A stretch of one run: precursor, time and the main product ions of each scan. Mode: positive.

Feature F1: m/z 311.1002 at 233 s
>33%: [156.087,156.021,108.051]
8-33%: [92.055,311.101,154.071,245.118,155.078]
<8%: [173.069,218.037,157.089,230.094,141.062,127.058,125.066,110.066,157.024,109.054]

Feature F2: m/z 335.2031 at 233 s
>33%: [335.203,255.129]
8-33%: [149.070,215.035,105.039,197.025,150.072,241.112,227.132,285.080]
<8%: [230.085,179.011,106.043,283.124,267.071,181.062,256.130,333.188]

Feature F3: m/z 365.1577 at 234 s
>33%: [215.035,197.025,251.140,365.161,349.222,149.068,179.013]
8-33%: [267.070,161.001,285.085,363.201,105.041,123.089,107.092,125.103,335.203,347.203,135.088]

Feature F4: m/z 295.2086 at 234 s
>33%: [215.036,197.024,179.013]
8-33%: [161.001,105.040,149.143,285.080,107.092,149.104,233.048,216.041,198.028]
<8%: [211.089,95.057,123.088,125.067,121.108,276.216]

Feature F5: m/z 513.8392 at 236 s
>33%: [133.095,89.066,305.156,177.124]
8-33%: [233.091,102.073,73.034,303.140,124.089,511.312,149.069,307.170,209.136,511.351,87.050,127.045,155.109]
<8%: [303.179]

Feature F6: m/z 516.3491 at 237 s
>33%: [133.095,305.155,89.065]
8-33%: [124.089,102.075,177.123,306.161,73.034,233.093,80.061,155.109,87.050,146.104,307.167,307.207]
<8%: [309.151,221.152,303.142]

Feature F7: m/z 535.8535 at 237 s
>33%: [133.094,89.066,177.123]
8-33%: [144.086,102.074,166.100,533.322,221.152,277.117,323.170,134.098,233.093]
<8%: [309.188,124.090,534.328,188.113,325.148,155.109]

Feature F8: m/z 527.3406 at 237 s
>33%: [133.095,89.066,177.123]
8-33%: [181.061,124.089,221.154,144.087,87.049,155.108,102.075,319.179,525.269,525.302,305.153,267.175,121.073,73.034,211.147]

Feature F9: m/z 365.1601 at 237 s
>33%: [365.165,363.237,363.204,215.037,149.069,349.223]
8-33%: [105.040,347.212,197.026,161.000,125.104,251.101,251.143,249.124,111.086,121.037,267.070,137.069]

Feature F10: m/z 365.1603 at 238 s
>33%: [365.162,363.237,363.203,349.222]
8-33%: [215.037,317.110,197.026,149.070,347.205,277.115,105.041,249.127,273.116,107.092,259.102,251.145,135.090,285.085]

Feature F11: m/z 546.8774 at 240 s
>33%: [337.127]
8-33%: [133.095,338.129,233.093,89.066,177.125]
<8%: [335.205,337.189,124.090,155.110,221.155,339.131,234.094,87.050,102.075,529.243]

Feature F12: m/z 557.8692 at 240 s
>33%: [133.094,89.066,177.122]
8-33%: [277.114,166.099,144.087,259.100,149.068,102.074,124.088,221.155,233.095,178.129,349.187,188.115,555.230,155.111,347.201]

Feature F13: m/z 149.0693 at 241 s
>33%: [105.042]
8-33%: [95.056,77.044,149.068]
<8%: [106.045,96.058]

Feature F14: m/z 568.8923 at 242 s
>33%: [133.094,89.066,177.124,156.091]
8-33%: [567.340,102.075,384.218,124.089,342.206,239.132,221.155,385.215,261.120,144.085,267.170,155.109]
<8%: [184.088,87.050]

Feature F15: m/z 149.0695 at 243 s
>33%: [105.042,95.055]
8-33%: [77.044,149.069]
<8%: [106.045]

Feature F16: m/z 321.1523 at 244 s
>33%: [321.153]
<8%: [178.072,319.172,123.091,95.058,149.107,305.195,105.040,81.076,215.039,193.098,107.054,97.069,123.050,179.017,163.085,217.091,176.126]

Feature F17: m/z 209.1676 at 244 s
>33%: [105.041,149.070]
8-33%: [95.056]
<8%: [77.045,106.046]

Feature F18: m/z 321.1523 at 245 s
>33%: [321.154]
8-33%: [123.089,109.074,93.076,319.169,105.040,149.069,305.191,319.138,191.084,229.162,165.107,157.077,81.077,95.094,121.109,142.090,255.166]

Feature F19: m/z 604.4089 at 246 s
>33%: [133.095,89.067,177.124,102.075]
8-33%: [124.090,87.050,337.127,291.177,80.061,155.109,146.103,73.034,289.160,602.373,601.369,233.095,365.159,602.342]

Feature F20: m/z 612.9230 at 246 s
>33%: [133.095,89.066,611.375,177.123]
8-33%: [283.190,299.170,102.076,124.088,155.108,107.056,175.109,337.126,144.087,221.154,181.060,87.050,146.106,335.209]

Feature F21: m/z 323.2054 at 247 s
>33%: [323.203]
8-33%: [249.163,321.188,109.071]
<8%: [306.228,105.042,133.110,187.126,215.037,149.106,221.134,163.126,151.086,123.087,145.075,137.105,305.184,145.109]

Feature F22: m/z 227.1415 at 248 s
>33%: [105.040,149.069,163.122,93.076,135.124,95.091]
8-33%: [145.109,107.093,107.056,81.075,95.054,105.076,91.060,121.073,109.108,121.107,123.089,119.092]

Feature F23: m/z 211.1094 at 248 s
>33%: [105.040,149.069]
8-33%: [95.055]
<8%: [106.044,77.043,150.071,91.059]

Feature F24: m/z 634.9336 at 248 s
>33%: [133.094,89.066,177.122]
8-33%: [407.228,124.088,633.374,155.110,337.125,221.152,87.050,557.258,102.075,409.239,321.189,319.173,144.087,131.079,149.069]

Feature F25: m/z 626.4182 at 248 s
>33%: [623.073,151.048,133.095]
8-33%: [89.066,624.074,177.121,102.073,337.130,541.040,80.061,623.006,169.063,155.110,301.110,309.189,399.222,559.047]
<8%: [397.244]

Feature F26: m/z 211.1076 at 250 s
>33%: [105.039,149.068]
8-33%: [95.053]
<8%: [77.044,106.042,150.071]

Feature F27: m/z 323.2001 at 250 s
>33%: [323.200]
8-33%: [321.186,123.088,149.103,105.040,107.090,307.203,139.084,197.025,165.099,121.106,145.109,249.160,321.153,109.071,135.089,305.188,91.058]

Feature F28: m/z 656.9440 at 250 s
>33%: [181.059]
8-33%: [133.093,343.120,177.121,182.062,89.064,199.070]
<8%: [149.067,107.054,655.386,429.164,87.048,146.101,166.100,539.237,124.085,325.107,221.150]

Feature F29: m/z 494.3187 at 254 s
>33%: [414.359,396.346]
8-33%: [415.361,494.315,397.353,491.288]
<8%: [299.155,492.298,321.183,137.069,149.068,416.362,189.121,477.280,491.236,265.111,123.086,267.169]

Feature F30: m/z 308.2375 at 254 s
>33%: [308.238,290.226]
8-33%: [262.229,291.229,179.139,136.082]
<8%: [122.066,192.148,123.074,263.234,137.089,178.130,206.165,180.144,292.232]

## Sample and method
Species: Homo sapiens
Instrument: maXis
Preparation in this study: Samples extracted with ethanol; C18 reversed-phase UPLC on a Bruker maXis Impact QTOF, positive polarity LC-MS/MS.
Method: C18 RP-UPLC maXis Impact positive mode
Material: feces
Clinical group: healthy late preterm infant
Tags: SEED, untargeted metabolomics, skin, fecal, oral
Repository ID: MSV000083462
